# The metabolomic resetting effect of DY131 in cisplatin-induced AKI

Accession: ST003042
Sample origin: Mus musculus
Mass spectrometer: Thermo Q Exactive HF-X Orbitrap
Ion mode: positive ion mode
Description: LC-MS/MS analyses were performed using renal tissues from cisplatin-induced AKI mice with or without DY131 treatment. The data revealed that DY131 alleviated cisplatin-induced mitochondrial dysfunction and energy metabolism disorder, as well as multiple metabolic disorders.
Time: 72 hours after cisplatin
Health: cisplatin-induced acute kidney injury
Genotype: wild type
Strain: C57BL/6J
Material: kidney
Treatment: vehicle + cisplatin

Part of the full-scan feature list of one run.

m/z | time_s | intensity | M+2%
746.6 | 142 | 9.9e5 | -
732.6 | 146 | 1.8e6 | -
734.6 | 147 | 8.5e6 | 11
706.5 | 147 | 5.0e5 | -
122.1 | 149 | 7.3e5 | -
87.1 | 152 | 6.8e5 | -
136.1 | 152 | 5.4e5 | -
137.0 | 154 | 4.3e5 | -
866.6 | 155 | 4.1e5 | -
181.0 | 156 | 9.9e5 | -
151.1 | 156 | 5.9e5 | -
204.1 | 156 | 4.9e5 | -
385.3 | 157 | 8.8e5 | -
154.1 | 157 | 7.7e5 | -
222.1 | 157 | 4.1e5 | -
170.1 | 158 | 5.5e5 | -
878.6 | 159 | 1.9e6 | 28
864.6 | 159 | 6.1e5 | -
816.6 | 160 | 1.1e7 | -
854.6 | 160 | 5.1e6 | 20
814.6 | 160 | 2.5e6 | -
774.5 | 161 | 6.9e6 | 28
858.6 | 161 | 4.6e5 | -
818.6 | 162 | 3.0e7 | 22
790.6 | 162 | 6.6e6 | -
750.5 | 162 | 3.3e6 | -
772.5 | 162 | 2.6e6 | -
752.6 | 162 | 2.0e6 | -
852.6 | 162 | 4.0e5 | -
832.6 | 163 | 1.1e7 | -
748.5 | 163 | 3.8e6 | -
834.6 | 164 | 1.6e7 | 24
830.6 | 164 | 8.0e6 | -
792.6 | 165 | 1.1e8 | 17
810.6 | 165 | 2.8e7 | 15
724.5 | 165 | 4.8e6 | -
806.6 | 166 | 1.2e8 | 26
804.5 | 166 | 2.4e6 | -
768.6 | 167 | 1.4e7 | 23
778.6 | 167 | 1.9e6 | -
145.0 | 167 | 9.1e5 | -
782.6 | 168 | 7.9e7 | -
780.5 | 168 | 7.5e6 | -
837.6 | 168 | 1.6e6 | -
813.6 | 168 | 1.3e6 | -
766.5 | 169 | 1.2e7 | -
726.5 | 169 | 1.2e6 | -
627.5 | 169 | 9.4e5 | -
625.5 | 169 | 8.7e5 | -
623.5 | 169 | 3.9e5 | -
784.6 | 169 | 4.6e7 | -
786.6 | 169 | 4.0e7 | 19
764.5 | 169 | 5.7e6 | -
754.5 | 169 | 6.8e5 | -
700.5 | 169 | 4.4e5 | -
740.5 | 170 | 1.0e7 | -
772.6 | 170 | 1.5e6 | -
599.5 | 170 | 7.1e5 | -
702.5 | 170 | 6.0e5 | -
758.6 | 171 | 1.3e8 | -
760.6 | 171 | 6.5e7 | 11
744.6 | 171 | 9.5e6 | -
746.6 | 171 | 4.9e6 | -
756.6 | 171 | 4.1e6 | -
184.1 | 172 | 2.1e6 | -
601.5 | 172 | 3.9e5 | -
732.6 | 173 | 1.1e7 | -
718.6 | 173 | 1.3e6 | -
734.6 | 174 | 5.6e7 | 11
730.5 | 174 | 1.8e6 | -
716.5 | 175 | 3.1e6 | -
720.6 | 175 | 1.7e6 | -
704.5 | 175 | 4.4e5 | -
706.5 | 176 | 4.2e6 | 9
692.6 | 176 | 4.7e5 | -
111.1 | 178 | 3.9e6 | -
181.0 | 178 | 2.5e6 | -
222.1 | 178 | 1.0e6 | -
165.1 | 178 | 7.4e5 | -
87.1 | 179 | 5.7e5 | -
154.1 | 180 | 4.8e5 | -
866.6 | 183 | 2.3e6 | -
137.0 | 184 | 5.7e8 | -
273.1 | 184 | 7.3e6 | -
159.0 | 184 | 4.9e6 | -
178.1 | 184 | 3.7e6 | -
136.6 | 184 | 1.4e6 | -
110.0 | 184 | 1.1e6 | -
200.1 | 184 | 7.0e5 | -
838.6 | 184 | 4.7e5 | -
114.1 | 185 | 1.7e8 | -
250.1 | 185 | 1.2e7 | -
227.1 | 185 | 4.9e6 | -
175.0 | 185 | 1.6e6 | -
119.0 | 185 | 1.5e6 | -
295.1 | 185 | 1.2e6 | -
94.0 | 185 | 4.6e5 | -
404.1 | 186 | 4.9e6 | -
268.1 | 186 | 3.8e8 | 1
266.9 | 186 | 1.0e6 | -
177.1 | 186 | 5.0e5 | -
136.1 | 187 | 9.8e7 | -
715.1 | 188 | 1.6e6 | -
711.1 | 189 | 1.7e6 | -
717.1 | 189 | 9.0e5 | -
198.0 | 189 | 7.1e5 | -
713.1 | 190 | 2.3e6 | -
709.1 | 190 | 7.9e5 | -
338.0 | 190 | 5.1e5 | -
102.1 | 190 | 4.3e5 | -
113.0 | 190 | 4.1e5 | -
179.1 | 191 | 4.3e5 | -
340.0 | 191 | 4.0e5 | -
188.1 | 192 | 6.4e5 | -
240.1 | 193 | 7.0e5 | -
331.2 | 194 | 1.8e6 | -
87.1 | 197 | 4.9e5 | -
472.3 | 198 | 1.1e6 | -
456.4 | 198 | 7.2e5 | -
703.6 | 199 | 1.9e7 | -
701.6 | 199 | 8.5e6 | -
123.1 | 199 | 2.1e6 | -
226.1 | 199 | 1.4e6 | -
454.4 | 199 | 1.1e6 | -
112.1 | 199 | 1.0e6 | -
448.3 | 200 | 5.6e6 | -
181.0 | 200 | 4.4e6 | 3
128.1 | 200 | 3.8e6 | -
222.1 | 200 | 1.7e6 | -
165.1 | 200 | 1.4e6 | -
452.4 | 200 | 5.1e5 | -
689.6 | 200 | 4.0e5 | -
428.4 | 201 | 8.7e6 | -
426.4 | 202 | 8.8e6 | -
446.3 | 202 | 5.5e5 | -
811.7 | 203 | 6.4e6 | -
424.3 | 203 | 4.4e6 | -
813.7 | 203 | 4.1e6 | 15
175.1 | 203 | 2.5e6 | -
785.6 | 204 | 2.6e6 | -
809.7 | 204 | 8.9e5 | -
145.0 | 204 | 5.7e5 | -
198.1 | 204 | 4.6e5 | -
799.7 | 204 | 4.1e5 | -
400.3 | 205 | 1.2e7 | -
164.1 | 205 | 3.0e6 | -
159.1 | 205 | 2.2e6 | -
257.0 | 205 | 1.8e6 | -
122.1 | 205 | 7.7e5 | -
166.1 | 206 | 6.3e6 | -
398.3 | 206 | 1.5e6 | -
757.6 | 206 | 6.4e5 | -
759.6 | 206 | 5.3e5 | -
190.0 | 207 | 4.2e6 | -
731.6 | 207 | 1.2e6 | -
729.6 | 207 | 1.1e6 | -
396.3 | 207 | 6.9e5 | -
196.1 | 207 | 6.3e5 | -
372.3 | 208 | 2.6e6 | -
703.6 | 209 | 7.4e7 | 10
701.6 | 209 | 3.2e7 | -
184.1 | 209 | 5.4e6 | -
370.3 | 209 | 1.2e6 | -
725.6 | 209 | 7.5e5 | -
723.5 | 209 | 4.0e5 | -
689.6 | 210 | 1.5e6 | -
142.0 | 211 | 3.0e6 | 8
675.5 | 211 | 7.5e5 | -
124.0 | 211 | 5.8e5 | -
368.3 | 211 | 5.5e5 | -
860.6 | 211 | 5.1e5 | -
568.3 | 212 | 9.2e6 | 8
137.0 | 212 | 2.5e6 | -
206.0 | 212 | 1.5e6 | -
160.1 | 212 | 6.1e5 | -
508.4 | 212 | 5.5e5 | -
506.4 | 213 | 1.3e6 | -
544.3 | 214 | 1.1e7 | 8
344.3 | 214 | 7.0e5 | -
480.3 | 215 | 3.2e6 | -
651.5 | 215 | 1.4e6 | -
928.6 | 215 | 6.5e5 | -
504.3 | 215 | 5.7e5 | -
520.3 | 216 | 1.3e7 | -
522.4 | 216 | 1.1e7 | -
627.5 | 216 | 1.1e7 | 10
128.1 | 216 | 3.8e6 | -
904.6 | 216 | 3.3e6 | 16
625.5 | 216 | 2.3e6 | -
887.6 | 216 | 1.7e6 | 20
542.3 | 216 | 7.1e5 | -
902.6 | 216 | 6.9e5 | -
580.4 | 216 | 5.5e5 | -
885.5 | 216 | 3.9e5 | -
496.3 | 217 | 1.8e7 | -
623.5 | 217 | 1.6e6 | -
466.3 | 217 | 1.1e6 | -
900.6 | 217 | 6.5e5 | -
464.3 | 217 | 2.1e6 | -
599.5 | 217 | 2.0e6 | 24
